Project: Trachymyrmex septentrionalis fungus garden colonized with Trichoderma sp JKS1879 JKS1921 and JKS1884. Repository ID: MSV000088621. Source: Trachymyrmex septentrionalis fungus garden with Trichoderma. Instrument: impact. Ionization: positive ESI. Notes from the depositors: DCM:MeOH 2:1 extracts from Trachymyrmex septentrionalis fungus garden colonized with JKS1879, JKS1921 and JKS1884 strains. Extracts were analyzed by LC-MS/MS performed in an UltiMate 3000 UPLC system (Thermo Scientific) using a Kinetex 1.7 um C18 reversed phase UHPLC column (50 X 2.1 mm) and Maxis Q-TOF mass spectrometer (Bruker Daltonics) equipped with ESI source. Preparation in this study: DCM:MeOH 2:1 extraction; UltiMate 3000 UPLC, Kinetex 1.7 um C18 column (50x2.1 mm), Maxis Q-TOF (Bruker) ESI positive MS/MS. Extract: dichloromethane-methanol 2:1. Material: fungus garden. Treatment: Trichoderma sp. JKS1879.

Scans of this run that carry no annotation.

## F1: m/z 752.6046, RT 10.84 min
```
162.1096 (4)
236.1500 (28)
377.3107 (6)
456.3759 (7)
474.3793 (53)
475.3753 (11)
478.3517 (12)
494.3400 (4)
496.3647 (15)
497.3701 (12)
498.3729 (6)
709.5114 (6)
734.5930 (100)
735.6011 (51)
736.6065 (18)
737.6078 (4)
750.5772 (8)
752.5973 (13)
```

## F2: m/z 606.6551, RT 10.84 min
```
97.1107 (3)
128.1443 (2)
130.1617 (2)
196.2023 (2)
267.2701 (7)
282.3126 (6)
283.3148 (2)
296.3285 (9)
299.3093 (2)
300.3118 (4)
323.3317 (6)
338.3791 (3)
340.4030 (4)
341.3939 (3)
352.3929 (4)
354.3864 (2)
604.6603 (4)
606.6530 (100)
```

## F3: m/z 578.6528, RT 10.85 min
```
111.1199 (5)
268.2965 (7)
270.3285 (8)
282.2974 (4)
283.3168 (7)
284.2942 (6)
284.3331 (3)
295.2936 (6)
296.3329 (10)
300.3243 (4)
310.3458 (3)
323.3369 (4)
326.3711 (6)
327.3894 (4)
328.3590 (5)
356.3926 (3)
576.6284 (9)
578.6542 (100)
```

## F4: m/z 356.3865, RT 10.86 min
```
282.3149 (7)
300.3251 (100)
301.3299 (12)
310.3455 (5)
354.4085 (77)
```

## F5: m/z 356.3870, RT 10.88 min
```
282.3149 (11)
300.3251 (100)
301.3288 (20)
310.3376 (3)
354.4081 (35)
356.3861 (4)
```

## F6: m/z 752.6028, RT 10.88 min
```
102.0626 (5)
109.1078 (4)
144.1081 (4)
236.1487 (26)
456.3658 (4)
457.3853 (5)
474.3764 (62)
475.3774 (20)
476.3901 (5)
478.3515 (5)
496.3103 (4)
496.3659 (31)
497.3720 (7)
734.5949 (100)
735.5880 (33)
736.6019 (24)
750.5783 (34)
752.6035 (14)
```

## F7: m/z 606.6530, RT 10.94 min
```
165.0950 (2)
267.2646 (6)
268.2753 (4)
282.3160 (7)
284.3237 (7)
296.3302 (16)
321.3073 (3)
323.3264 (4)
328.3532 (4)
340.3842 (3)
341.3883 (2)
352.3881 (12)
590.6584 (4)
591.6476 (2)
603.5585 (3)
604.6101 (3)
604.6799 (9)
606.6545 (100)
```

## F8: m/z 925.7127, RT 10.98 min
```
335.2187 (18)
447.3317 (14)
461.3587 (14)
613.4910 (15)
629.4797 (21)
669.4619 (17)
672.5065 (22)
685.4944 (26)
795.6012 (23)
796.6245 (71)
797.6213 (31)
813.6192 (18)
814.6326 (21)
837.6260 (100)
838.6221 (39)
907.7079 (44)
908.7021 (27)
925.7136 (82)
```

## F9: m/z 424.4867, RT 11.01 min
```
144.0746 (4)
228.2682 (4)
247.0881 (4)
256.3011 (3)
267.2800 (3)
272.2983 (12)
282.3246 (3)
285.0656 (3)
300.3232 (5)
315.3527 (4)
338.3794 (7)
422.4247 (3)
424.4854 (100)
```

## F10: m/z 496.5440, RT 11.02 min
```
282.3139 (7)
300.3247 (100)
301.3287 (17)
302.3289 (4)
494.5644 (12)
```

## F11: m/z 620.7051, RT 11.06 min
```
204.9854 (2)
287.9471 (2)
289.9360 (2)
300.2880 (2)
300.3253 (13)
301.3363 (3)
331.9399 (3)
351.9583 (3)
395.9643 (2)
413.9771 (4)
475.9893 (2)
477.9872 (8)
540.0031 (16)
541.0056 (3)
558.0155 (4)
604.6495 (2)
618.6774 (2)
620.7043 (100)
```

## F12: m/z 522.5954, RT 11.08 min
```
203.2232 (6)
267.2681 (6)
268.3015 (11)
270.3127 (14)
282.3179 (7)
296.3307 (5)
300.3243 (8)
323.3242 (7)
324.3343 (8)
328.3585 (8)
356.3871 (9)
367.8109 (6)
370.3822 (6)
370.4039 (7)
406.2266 (5)
441.7988 (5)
520.5709 (10)
522.5932 (100)
```

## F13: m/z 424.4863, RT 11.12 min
```
172.2124 (10)
191.0098 (5)
199.0724 (4)
256.2959 (4)
282.3162 (6)
284.3272 (11)
294.3227 (4)
296.2013 (4)
296.3378 (5)
300.3311 (12)
305.7857 (5)
338.3730 (9)
422.4738 (5)
424.4845 (100)
```

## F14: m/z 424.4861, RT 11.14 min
```
123.1222 (5)
146.1199 (5)
200.2423 (10)
284.3288 (7)
285.3372 (5)
422.4690 (10)
424.4853 (100)
```

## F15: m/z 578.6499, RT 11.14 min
```
135.1203 (5)
256.2925 (5)
268.3013 (7)
270.2731 (7)
270.3120 (5)
282.3128 (10)
284.3379 (5)
289.2217 (6)
296.3413 (5)
300.3229 (23)
312.3173 (4)
324.3697 (5)
326.3824 (5)
327.3911 (7)
352.3857 (7)
562.6268 (6)
576.6434 (17)
578.6526 (100)
```

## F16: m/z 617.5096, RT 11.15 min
```
135.0859 (49)
305.2455 (67)
313.2853 (52)
340.3832 (100)
341.2973 (47)
540.0136 (52)
617.5012 (94)
```

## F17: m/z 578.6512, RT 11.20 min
```
139.1550 (6)
254.2805 (5)
256.2476 (5)
270.3143 (9)
296.3468 (13)
298.3481 (7)
300.3276 (28)
301.3273 (8)
324.3676 (10)
326.3792 (7)
327.3749 (19)
338.3747 (13)
340.4085 (6)
352.3905 (5)
491.4956 (5)
576.3498 (6)
576.6417 (9)
578.6521 (100)
```

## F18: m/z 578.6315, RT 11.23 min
```
97.1005 (33)
114.1318 (37)
198.0471 (36)
239.2374 (49)
240.2373 (32)
267.2631 (56)
268.2689 (31)
268.3044 (52)
270.3104 (51)
272.3009 (51)
300.3267 (100)
301.3295 (42)
324.3598 (48)
338.3782 (43)
340.3780 (37)
352.3796 (33)
576.4232 (42)
576.6387 (85)
```

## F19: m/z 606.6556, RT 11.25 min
```
109.1053 (8)
207.2091 (5)
267.2703 (12)
270.3116 (4)
284.3323 (6)
296.3300 (7)
323.3256 (16)
329.3569 (4)
340.3841 (6)
341.3634 (4)
341.3952 (6)
352.3459 (6)
356.3862 (5)
433.3104 (4)
590.6702 (5)
604.6688 (7)
604.8477 (6)
606.6534 (100)
```

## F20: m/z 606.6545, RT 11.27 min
```
133.1015 (3)
219.0335 (3)
267.2672 (5)
270.3219 (7)
282.2958 (4)
296.3296 (15)
300.3268 (3)
323.3301 (18)
325.3301 (3)
328.3586 (6)
340.3904 (4)
352.3895 (22)
373.2363 (3)
582.4001 (4)
590.6525 (4)
591.6415 (4)
604.6507 (6)
606.6555 (100)
```

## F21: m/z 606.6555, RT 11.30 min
```
151.1511 (3)
267.2700 (7)
269.2726 (7)
284.3302 (5)
296.3281 (14)
297.3302 (3)
323.3324 (11)
324.3485 (5)
328.3577 (4)
340.3842 (4)
352.3837 (3)
354.3712 (3)
356.3915 (3)
425.2946 (3)
440.3420 (4)
590.6498 (4)
604.6685 (7)
606.6536 (100)
```

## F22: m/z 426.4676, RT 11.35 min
```
100.0834 (6)
150.0211 (5)
153.0893 (4)
173.0270 (5)
189.0141 (7)
198.2242 (5)
200.2375 (5)
212.2231 (5)
282.3133 (10)
300.3267 (45)
310.3433 (12)
324.3634 (4)
338.3397 (5)
338.3771 (18)
340.3901 (6)
356.3795 (21)
424.4868 (100)
```

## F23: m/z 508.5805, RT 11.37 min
```
256.2991 (4)
284.3325 (2)
300.3326 (1)
338.3748 (3)
356.3881 (32)
357.3881 (5)
506.5643 (2)
508.5798 (100)
```

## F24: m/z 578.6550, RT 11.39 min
```
267.2679 (5)
268.3046 (11)
270.3244 (7)
282.3159 (16)
284.3319 (8)
295.2993 (5)
296.3376 (16)
300.3284 (18)
301.3311 (5)
324.3665 (5)
326.3737 (7)
328.3589 (4)
353.3923 (6)
452.5147 (4)
562.6331 (9)
576.6051 (9)
576.6523 (16)
578.6534 (100)
```

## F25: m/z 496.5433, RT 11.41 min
```
142.9887 (4)
215.2160 (4)
239.2382 (7)
243.2939 (3)
282.3126 (6)
284.3384 (5)
296.3278 (8)
300.2650 (4)
300.3253 (100)
301.3301 (27)
302.3412 (5)
324.3318 (5)
338.3820 (6)
339.3841 (7)
342.3853 (4)
369.4409 (4)
494.5602 (49)
496.5394 (7)
```

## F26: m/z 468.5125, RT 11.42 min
```
169.1409 (7)
179.1083 (9)
214.2492 (6)
254.2831 (6)
256.2999 (7)
282.3113 (8)
285.3295 (6)
286.9570 (5)
300.3243 (21)
310.3195 (9)
316.3185 (7)
338.3765 (10)
340.3987 (12)
341.3940 (8)
356.3871 (20)
357.3932 (8)
411.4691 (6)
466.5332 (100)
```

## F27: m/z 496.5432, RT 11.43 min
```
123.1084 (5)
155.1792 (3)
161.0131 (4)
184.0045 (3)
212.1655 (3)
240.2682 (4)
258.2791 (3)
282.3166 (15)
296.3217 (6)
300.3250 (100)
301.3286 (14)
328.3456 (5)
338.3755 (10)
338.8118 (4)
339.3736 (7)
340.3672 (4)
354.3738 (4)
494.5632 (71)
```

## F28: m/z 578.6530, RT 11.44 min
```
102.1329 (3)
108.0966 (4)
114.0942 (3)
196.2088 (3)
267.2683 (5)
268.3036 (10)
270.3159 (8)
271.3229 (4)
282.3159 (3)
296.3293 (13)
299.3512 (3)
300.3274 (17)
325.3585 (3)
562.6454 (6)
575.3933 (3)
575.4306 (4)
576.6414 (20)
578.6550 (100)
```

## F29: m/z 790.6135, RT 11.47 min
```
183.1084 (6)
184.0802 (20)
200.1378 (6)
239.1055 (6)
420.2438 (12)
420.2698 (20)
421.2775 (14)
505.3503 (7)
517.4735 (5)
563.4697 (5)
575.3585 (6)
603.3874 (6)
722.6283 (100)
723.6287 (35)
724.6353 (14)
758.5893 (6)
760.6074 (10)
788.6099 (7)
```

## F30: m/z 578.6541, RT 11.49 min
```
267.2683 (11)
271.2878 (6)
279.0822 (4)
282.3024 (8)
283.3170 (8)
284.3317 (5)
296.3253 (10)
300.3298 (12)
310.3388 (3)
324.3567 (9)
325.3650 (5)
326.3737 (11)
341.4153 (3)
352.3901 (9)
562.6188 (6)
575.6407 (4)
576.6440 (13)
578.6534 (100)
```

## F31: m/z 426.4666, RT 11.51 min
```
170.1868 (5)
184.2080 (6)
198.2237 (3)
254.2807 (4)
282.1817 (4)
282.3164 (12)
300.3254 (58)
301.3343 (10)
310.3396 (6)
338.3751 (98)
339.3830 (22)
340.3973 (7)
356.3850 (44)
357.3919 (13)
370.3986 (4)
382.4434 (3)
424.4849 (100)
426.4611 (31)
```

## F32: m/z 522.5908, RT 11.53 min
```
239.2394 (39)
267.2661 (36)
268.2976 (90)
270.3197 (33)
272.2985 (15)
282.3085 (25)
284.3311 (12)
296.3244 (52)
310.2796 (11)
328.3591 (100)
356.3871 (20)
436.5055 (14)
506.5725 (14)
520.5728 (64)
```

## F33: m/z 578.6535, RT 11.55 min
```
97.1054 (6)
239.2347 (4)
267.2447 (5)
268.2921 (9)
270.3181 (6)
282.3121 (5)
284.3338 (4)
296.3280 (7)
300.3008 (5)
300.3300 (10)
301.3299 (7)
324.3629 (9)
325.3631 (4)
326.3786 (8)
562.6208 (6)
576.5939 (6)
576.6419 (20)
578.6495 (100)
```

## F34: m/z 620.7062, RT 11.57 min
```
124.0040 (2)
285.9512 (2)
300.2932 (3)
300.3252 (24)
301.3315 (4)
331.9547 (2)
340.3997 (3)
393.9712 (5)
415.9751 (4)
455.9878 (3)
457.9875 (3)
475.9939 (4)
477.9893 (7)
539.9987 (9)
558.0114 (4)
604.6445 (2)
618.6911 (5)
620.7036 (100)
```

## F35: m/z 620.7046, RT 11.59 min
```
97.1066 (2)
248.9780 (3)
300.2920 (4)
300.3246 (20)
301.3284 (3)
326.3406 (3)
338.3549 (2)
413.9716 (2)
415.9703 (4)
455.9903 (5)
475.9897 (6)
477.9886 (6)
540.0048 (12)
558.0310 (3)
604.6280 (5)
617.5911 (2)
618.6979 (6)
620.7068 (100)
```

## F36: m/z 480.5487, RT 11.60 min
```
185.0084 (2)
205.0193 (1)
212.2393 (1)
228.2668 (3)
244.2286 (2)
244.2679 (2)
256.2951 (3)
310.3482 (4)
311.3510 (2)
312.3585 (2)
323.3336 (2)
328.3560 (47)
329.3535 (5)
352.3628 (2)
356.3876 (8)
394.4404 (2)
478.5314 (2)
480.5470 (100)
```

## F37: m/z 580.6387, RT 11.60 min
```
99.0841 (4)
254.2702 (6)
255.2904 (4)
267.2661 (4)
268.2747 (4)
268.3013 (4)
270.3081 (6)
282.3059 (5)
284.3235 (9)
296.3310 (9)
300.3250 (15)
324.3563 (7)
326.3751 (6)
327.3761 (5)
338.3872 (7)
352.3932 (6)
578.6518 (100)
580.6323 (88)
```

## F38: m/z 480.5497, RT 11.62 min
```
221.0835 (1)
226.2543 (2)
229.2747 (2)
256.3016 (2)
257.3051 (3)
265.1834 (1)
282.3179 (3)
284.3326 (3)
310.3103 (2)
310.3457 (5)
328.3571 (45)
329.3599 (8)
338.3770 (4)
356.3858 (9)
357.3866 (3)
478.4939 (3)
478.5400 (4)
480.5465 (100)
```

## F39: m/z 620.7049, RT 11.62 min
```
190.9702 (2)
248.9815 (2)
282.3185 (3)
289.9438 (2)
290.9352 (3)
300.3277 (15)
301.3385 (3)
311.9608 (3)
340.3988 (3)
393.9720 (3)
455.9900 (2)
475.9956 (2)
477.9942 (2)
540.0055 (18)
557.9498 (2)
558.0204 (3)
618.6661 (3)
620.7073 (100)
```

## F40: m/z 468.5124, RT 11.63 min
```
137.0693 (7)
138.0271 (6)
201.2407 (7)
203.0110 (7)
296.3406 (7)
300.3278 (7)
312.3286 (6)
340.3860 (7)
356.3903 (15)
357.3946 (12)
410.4700 (5)
452.4920 (6)
466.4529 (10)
466.5308 (100)
468.5136 (9)
```

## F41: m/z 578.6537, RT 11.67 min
```
175.9037 (4)
239.2317 (6)
268.3024 (16)
270.3128 (11)
284.3342 (7)
296.3329 (7)
300.3315 (26)
301.3258 (6)
324.3280 (6)
324.3609 (7)
324.3860 (7)
326.3838 (9)
338.3897 (5)
340.3932 (6)
343.3674 (5)
576.5964 (11)
576.6433 (17)
578.6557 (100)
```

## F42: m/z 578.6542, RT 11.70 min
```
109.1098 (3)
153.1300 (3)
153.9786 (2)
268.3026 (8)
270.3156 (6)
284.3359 (2)
296.3338 (6)
297.3324 (4)
298.3039 (4)
300.3191 (8)
301.3281 (3)
324.3600 (7)
326.3674 (4)
328.3558 (4)
350.3287 (2)
562.6260 (4)
576.6414 (12)
578.6545 (100)
```

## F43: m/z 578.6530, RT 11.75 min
```
95.0948 (4)
268.2993 (9)
270.3097 (5)
282.3178 (9)
284.3256 (6)
296.3329 (7)
300.3240 (23)
301.3251 (6)
310.3531 (4)
323.3387 (4)
324.3651 (13)
326.3782 (9)
338.3858 (6)
352.3878 (5)
563.6379 (5)
576.6096 (9)
576.6483 (13)
578.6537 (100)
```

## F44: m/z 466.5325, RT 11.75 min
```
213.2506 (7)
214.2537 (5)
227.2009 (4)
239.0909 (5)
243.2874 (4)
285.3028 (4)
286.3468 (4)
300.3264 (6)
310.3422 (4)
356.3908 (17)
357.3992 (5)
412.4518 (5)
463.3552 (4)
466.5301 (100)
```

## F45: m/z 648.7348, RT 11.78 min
```
207.1046 (6)
241.1543 (6)
269.0676 (6)
272.3006 (6)
275.1519 (6)
282.3073 (6)
307.3253 (5)
324.3249 (5)
340.3855 (8)
341.3898 (7)
352.3882 (6)
354.3622 (7)
371.0079 (6)
384.4206 (5)
545.3253 (6)
646.6804 (5)
646.7193 (11)
648.7357 (100)
```

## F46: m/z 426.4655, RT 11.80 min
```
184.2077 (5)
212.2402 (4)
254.2841 (9)
255.2908 (5)
272.2950 (100)
273.3009 (27)
282.3160 (7)
296.3311 (7)
300.3276 (38)
301.3298 (8)
324.3719 (6)
338.3761 (80)
339.3824 (10)
340.3893 (9)
356.3910 (44)
357.3992 (6)
424.4856 (64)
426.4660 (18)
```

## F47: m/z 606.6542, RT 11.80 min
```
98.0679 (4)
137.1328 (2)
231.2008 (2)
267.2673 (7)
284.3339 (6)
296.3259 (8)
300.3279 (3)
310.3679 (2)
323.3317 (10)
326.3770 (2)
340.3857 (2)
352.3887 (5)
356.3904 (4)
431.2082 (3)
483.6667 (2)
603.6450 (2)
604.6393 (7)
606.6533 (100)
```

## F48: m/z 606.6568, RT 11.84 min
```
137.1350 (3)
267.2736 (10)
268.2899 (3)
284.3317 (3)
286.3559 (3)
296.3299 (13)
300.3316 (3)
323.3299 (9)
326.3760 (4)
329.3694 (3)
352.3932 (6)
353.3992 (4)
356.3908 (3)
412.3967 (3)
590.6511 (7)
604.6340 (6)
604.6799 (5)
606.6539 (100)
```

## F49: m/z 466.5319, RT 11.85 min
```
145.0318 (5)
158.1977 (5)
181.0026 (4)
261.9983 (4)
272.2960 (5)
310.3529 (8)
338.3757 (7)
339.3712 (5)
356.3841 (18)
464.2974 (5)
464.5130 (12)
466.5322 (100)
```

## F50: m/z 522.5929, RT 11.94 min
```
95.0902 (4)
172.0729 (3)
239.2397 (5)
256.3083 (3)
267.2748 (9)
268.2992 (15)
270.3169 (10)
272.2977 (4)
282.3059 (6)
284.3246 (4)
286.3068 (5)
296.3337 (13)
328.3619 (7)
329.3578 (3)
356.3854 (9)
466.1661 (3)
520.5940 (8)
522.5939 (100)
```

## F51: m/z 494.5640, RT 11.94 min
```
114.1309 (5)
211.2033 (6)
221.0478 (5)
240.2708 (5)
282.3039 (7)
284.3263 (6)
295.2955 (5)
300.3400 (7)
307.3211 (5)
310.3610 (5)
338.3770 (18)
339.3889 (5)
342.3299 (10)
408.4586 (7)
478.5372 (4)
491.5244 (5)
492.5504 (10)
494.5629 (100)
```

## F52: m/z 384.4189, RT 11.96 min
```
121.0983 (5)
198.2219 (5)
212.2384 (4)
240.2800 (4)
254.2819 (11)
258.2770 (5)
272.2884 (9)
282.3155 (19)
296.3369 (6)
300.3216 (7)
310.3444 (16)
328.3555 (100)
329.3653 (20)
330.3669 (9)
338.3789 (65)
339.3798 (12)
382.4414 (32)
384.4213 (5)
```

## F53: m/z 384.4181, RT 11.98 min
```
97.9730 (4)
114.1213 (3)
198.2314 (4)
226.2466 (4)
230.2512 (4)
240.2599 (4)
256.3008 (7)
272.2932 (17)
282.3189 (19)
300.3339 (5)
310.3524 (14)
328.3543 (100)
329.3573 (25)
330.3640 (7)
338.3755 (48)
339.3773 (7)
382.4362 (27)
384.4138 (4)
```

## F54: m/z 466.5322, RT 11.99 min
```
142.1586 (4)
156.1774 (5)
168.9930 (6)
183.1822 (4)
200.2104 (5)
211.1995 (4)
237.1056 (4)
314.3379 (4)
338.3754 (10)
356.3910 (19)
464.5079 (7)
466.5314 (100)
```

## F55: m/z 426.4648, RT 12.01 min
```
156.1785 (5)
184.2099 (6)
226.2512 (5)
254.2823 (9)
272.2942 (100)
273.3009 (11)
300.3280 (30)
301.3268 (4)
310.3501 (4)
324.3638 (5)
338.3764 (88)
339.3816 (16)
340.3902 (14)
356.3873 (68)
357.3861 (12)
358.3872 (4)
424.4857 (81)
426.4695 (19)
```

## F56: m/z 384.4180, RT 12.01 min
```
142.1663 (5)
185.0362 (5)
226.2549 (5)
254.2821 (6)
272.2938 (20)
282.3172 (8)
300.3238 (9)
310.3451 (6)
311.3439 (12)
324.3708 (6)
328.3577 (100)
329.3606 (26)
338.3764 (57)
339.3853 (8)
340.3849 (6)
366.3703 (4)
367.4075 (5)
382.4392 (34)
```

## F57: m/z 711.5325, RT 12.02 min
```
205.1943 (7)
236.1448 (7)
251.1826 (16)
303.2279 (40)
306.1523 (7)
377.3225 (35)
378.3216 (18)
379.3396 (8)
389.1977 (7)
431.2913 (73)
432.2935 (51)
433.3090 (19)
446.3376 (9)
474.3745 (16)
680.5417 (7)
708.5745 (12)
709.5858 (10)
711.5294 (100)
```

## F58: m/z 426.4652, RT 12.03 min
```
156.1821 (6)
200.2424 (9)
240.2746 (6)
254.2840 (11)
272.2961 (65)
273.2906 (8)
282.3162 (6)
284.3436 (8)
300.3284 (18)
301.3307 (6)
324.3616 (8)
338.3785 (89)
339.3849 (27)
340.3970 (7)
356.3856 (77)
357.3922 (20)
424.4863 (100)
426.4674 (25)
```

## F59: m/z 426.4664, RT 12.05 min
```
156.1828 (4)
226.2612 (5)
272.2944 (60)
273.2974 (7)
296.3300 (7)
300.3282 (12)
328.3505 (3)
338.3773 (95)
339.3765 (19)
340.3913 (10)
356.3882 (54)
357.3864 (11)
424.4881 (100)
```

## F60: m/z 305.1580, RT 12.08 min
```
261.1324 (4)
303.1359 (10)
305.1555 (100)
```

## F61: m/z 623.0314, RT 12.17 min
```
287.9446 (7)
289.9415 (11)
331.9542 (9)
351.9640 (8)
353.9545 (7)
393.9705 (31)
413.9767 (22)
415.9686 (16)
455.9844 (17)
475.9921 (22)
477.9888 (29)
540.0042 (100)
541.0076 (16)
558.0183 (36)
604.6343 (6)
620.6342 (7)
620.7072 (54)
623.0302 (98)
```

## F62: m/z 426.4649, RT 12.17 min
```
172.2163 (4)
200.2346 (5)
272.2951 (4)
283.3233 (3)
284.3336 (3)
285.3279 (4)
338.3760 (14)
340.4014 (5)
356.3860 (9)
357.3943 (3)
424.4868 (100)
```

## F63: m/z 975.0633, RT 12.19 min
```
440.2470 (27)
689.4941 (15)
690.4993 (19)
729.5232 (21)
730.5334 (12)
788.4640 (16)
791.4620 (26)
792.4721 (12)
808.5900 (16)
841.6090 (21)
842.6268 (18)
843.6313 (12)
883.6654 (23)
884.6705 (23)
909.5527 (13)
971.7603 (47)
972.7548 (36)
975.0633 (100)
```

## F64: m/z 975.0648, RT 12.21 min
```
158.9618 (11)
226.9545 (56)
362.9281 (51)
430.9117 (100)
440.2422 (13)
498.9036 (51)
566.8866 (40)
634.8779 (20)
689.4868 (15)
702.8792 (25)
729.5159 (18)
823.6176 (15)
841.6154 (12)
909.5461 (11)
971.7551 (24)
972.7500 (24)
973.5389 (14)
975.0733 (55)
```

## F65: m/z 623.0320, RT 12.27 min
```
216.9225 (12)
226.9534 (15)
287.9500 (8)
289.9432 (21)
331.9530 (13)
351.9583 (9)
393.9681 (20)
413.9752 (17)
415.9694 (13)
455.9901 (16)
457.9888 (11)
475.9890 (14)
477.9881 (45)
540.0063 (100)
541.0048 (11)
558.0136 (33)
620.7084 (9)
623.0300 (87)
```

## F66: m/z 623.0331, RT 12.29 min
```
216.9259 (6)
226.9538 (13)
331.9607 (9)
351.9598 (8)
353.9551 (6)
373.9691 (6)
393.9689 (17)
413.9752 (13)
415.9698 (18)
455.9863 (15)
457.9856 (6)
475.9962 (13)
477.9831 (31)
540.0059 (100)
541.0102 (14)
558.0161 (36)
559.0154 (6)
623.0305 (97)
```

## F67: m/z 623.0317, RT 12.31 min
```
226.9504 (7)
289.9424 (6)
329.9560 (6)
331.9542 (14)
351.9594 (6)
353.9531 (8)
373.9749 (7)
393.9696 (18)
411.9783 (7)
413.9744 (15)
415.9724 (13)
455.9856 (17)
475.9924 (21)
477.9870 (39)
540.0056 (100)
541.0087 (15)
558.0181 (34)
623.0341 (82)
```

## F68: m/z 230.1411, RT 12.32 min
```
106.9571 (3)
107.0659 (13)
108.0659 (5)
124.0696 (3)
124.0906 (48)
125.0919 (9)
148.0555 (2)
148.0882 (19)
149.0834 (17)
150.0814 (2)
162.1069 (4)
172.0890 (4)
173.1023 (3)
189.1134 (12)
190.1128 (4)
200.1245 (3)
213.1123 (3)
230.1397 (100)
```

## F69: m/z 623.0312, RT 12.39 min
```
269.9363 (5)
331.9540 (14)
351.9584 (7)
352.9470 (4)
353.9581 (4)
393.9690 (22)
395.9662 (5)
413.9748 (15)
415.9724 (10)
455.9864 (17)
457.9827 (7)
475.9931 (21)
477.9900 (41)
478.9839 (5)
540.0050 (97)
541.0111 (10)
558.0150 (36)
623.0318 (100)
```

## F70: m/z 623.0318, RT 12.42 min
```
289.9438 (7)
290.9289 (4)
291.9423 (5)
329.9558 (4)
331.9523 (11)
351.9586 (8)
353.9532 (7)
393.9689 (21)
413.9764 (14)
415.9734 (13)
455.9861 (21)
457.9854 (7)
475.9907 (20)
477.9894 (43)
540.0052 (100)
541.0106 (12)
558.0169 (33)
623.0321 (93)
```

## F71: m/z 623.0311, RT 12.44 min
```
289.9428 (6)
291.9395 (4)
331.9543 (8)
351.9607 (8)
353.9557 (5)
391.9682 (4)
393.9673 (21)
413.9749 (13)
415.9708 (13)
455.9872 (19)
457.9848 (5)
475.9924 (24)
477.9884 (34)
478.9892 (5)
540.0057 (100)
541.0071 (12)
558.0186 (28)
623.0317 (94)
```

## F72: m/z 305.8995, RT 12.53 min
```
153.1422 (7)
172.8694 (12)
173.8775 (8)
190.8775 (21)
208.8903 (17)
215.9049 (8)
216.9079 (9)
221.9167 (10)
224.8954 (16)
225.8899 (9)
225.9137 (14)
226.8931 (100)
227.8992 (9)
251.9103 (7)
253.8771 (9)
254.8900 (23)
264.8647 (8)
282.8799 (17)
```

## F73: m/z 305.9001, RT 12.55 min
```
131.9774 (8)
169.9898 (7)
172.8626 (11)
190.8846 (7)
198.8974 (12)
200.8682 (7)
208.8868 (14)
216.9042 (11)
224.9018 (25)
225.9087 (12)
226.8930 (100)
228.8911 (7)
231.8992 (9)
238.9250 (12)
242.0731 (7)
256.8867 (9)
282.8888 (8)
300.8253 (8)
```

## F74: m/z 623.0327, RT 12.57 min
```
287.9486 (5)
289.9424 (7)
331.9534 (11)
333.9499 (5)
351.9611 (10)
353.9538 (5)
393.9699 (22)
413.9765 (15)
415.9720 (16)
455.9877 (21)
457.9820 (6)
475.9927 (21)
477.9892 (38)
478.9846 (6)
540.0062 (99)
541.0077 (13)
558.0148 (37)
623.0319 (100)
```
